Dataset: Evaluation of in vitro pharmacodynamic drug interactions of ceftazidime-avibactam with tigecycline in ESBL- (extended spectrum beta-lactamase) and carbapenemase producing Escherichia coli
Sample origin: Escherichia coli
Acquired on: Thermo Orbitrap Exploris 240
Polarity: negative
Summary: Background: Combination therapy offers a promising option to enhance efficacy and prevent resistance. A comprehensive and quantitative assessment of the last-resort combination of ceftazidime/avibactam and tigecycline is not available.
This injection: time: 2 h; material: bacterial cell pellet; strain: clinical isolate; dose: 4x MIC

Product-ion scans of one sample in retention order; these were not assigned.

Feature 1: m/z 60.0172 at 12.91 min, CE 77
<pre>
60.017:100
</pre>

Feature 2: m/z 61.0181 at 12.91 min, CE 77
<pre>
61.018:100
</pre>

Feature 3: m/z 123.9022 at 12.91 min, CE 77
<pre>
123.902:100
60.492:9
89.451:7
</pre>

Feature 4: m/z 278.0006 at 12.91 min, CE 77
<pre>
61.988:100
70.951:92
76.989:89
119.070:88
242.851:84
111.048:79
</pre>

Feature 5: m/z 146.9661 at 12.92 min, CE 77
<pre>
61.988:100
</pre>

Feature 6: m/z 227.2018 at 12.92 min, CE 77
<pre>
227.202:100
194.287:26
118.460:25
</pre>

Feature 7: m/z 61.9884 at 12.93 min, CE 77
<pre>
61.988:100
45.994:7
</pre>

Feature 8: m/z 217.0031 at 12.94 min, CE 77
<pre>
59.014:100
174.992:29
217.004:8
56.159:4
</pre>

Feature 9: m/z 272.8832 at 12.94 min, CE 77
<pre>
116.929:100
99.926:27
272.885:12
55.043:6
</pre>

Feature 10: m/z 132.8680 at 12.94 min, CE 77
<pre>
132.868:100
115.004:31
71.014:17
76.013:7
</pre>

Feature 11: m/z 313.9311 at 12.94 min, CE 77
<pre>
61.989:100
168.494:26
53.743:25
148.614:25
165.945:24
85.744:22
58.809:21
94.895:20
</pre>

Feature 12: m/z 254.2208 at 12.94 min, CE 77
<pre>
254.221:100
88.282:32
55.734:29
161.095:28
56.382:28
</pre>

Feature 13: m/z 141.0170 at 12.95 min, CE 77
<pre>
59.014:100
</pre>

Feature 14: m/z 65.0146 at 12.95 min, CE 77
<pre>
65.015:100
57.636:5
</pre>

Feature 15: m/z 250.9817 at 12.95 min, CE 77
<pre>
197.780:100
77.334:68
</pre>

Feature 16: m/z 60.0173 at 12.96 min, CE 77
<pre>
60.017:100
</pre>

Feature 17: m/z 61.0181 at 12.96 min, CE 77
<pre>
61.018:100
48.014:1
56.973:1
</pre>

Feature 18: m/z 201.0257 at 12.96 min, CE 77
<pre>
59.014:100
99.050:5
60.886:4
</pre>

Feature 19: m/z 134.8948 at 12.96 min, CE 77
<pre>
134.895:100
99.926:14
76.054:2
61.913:2
</pre>

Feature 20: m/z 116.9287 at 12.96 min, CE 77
<pre>
116.929:100
99.926:39
73.030:24
44.978:2
</pre>

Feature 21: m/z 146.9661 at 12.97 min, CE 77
<pre>
61.988:100
45.994:4
</pre>

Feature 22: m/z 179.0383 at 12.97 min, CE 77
<pre>
59.039:100
</pre>

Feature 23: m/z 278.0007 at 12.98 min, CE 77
<pre>
61.988:100
110.776:86
256.363:80
138.279:76
</pre>

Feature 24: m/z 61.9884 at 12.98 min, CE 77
<pre>
61.988:100
45.994:7
</pre>

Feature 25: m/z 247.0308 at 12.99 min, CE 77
<pre>
124.020:100
77.011:71
71.346:54
139.457:49
71.338:48
127.244:47
</pre>

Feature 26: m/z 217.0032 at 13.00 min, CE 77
<pre>
59.014:100
174.993:36
217.003:14
</pre>

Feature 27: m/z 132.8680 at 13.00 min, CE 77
<pre>
132.868:100
115.004:35
71.014:20
</pre>

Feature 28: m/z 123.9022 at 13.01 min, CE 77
<pre>
123.902:100
94.030:9
48.303:8
116.411:8
42.008:8
61.674:7
53.627:7
66.787:7
95.193:7
44.565:7
</pre>

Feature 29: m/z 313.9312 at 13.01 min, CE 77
<pre>
61.989:100
171.544:41
192.201:38
100.772:37
60.335:35
59.074:33
</pre>

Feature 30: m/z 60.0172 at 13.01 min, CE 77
<pre>
60.017:100
</pre>
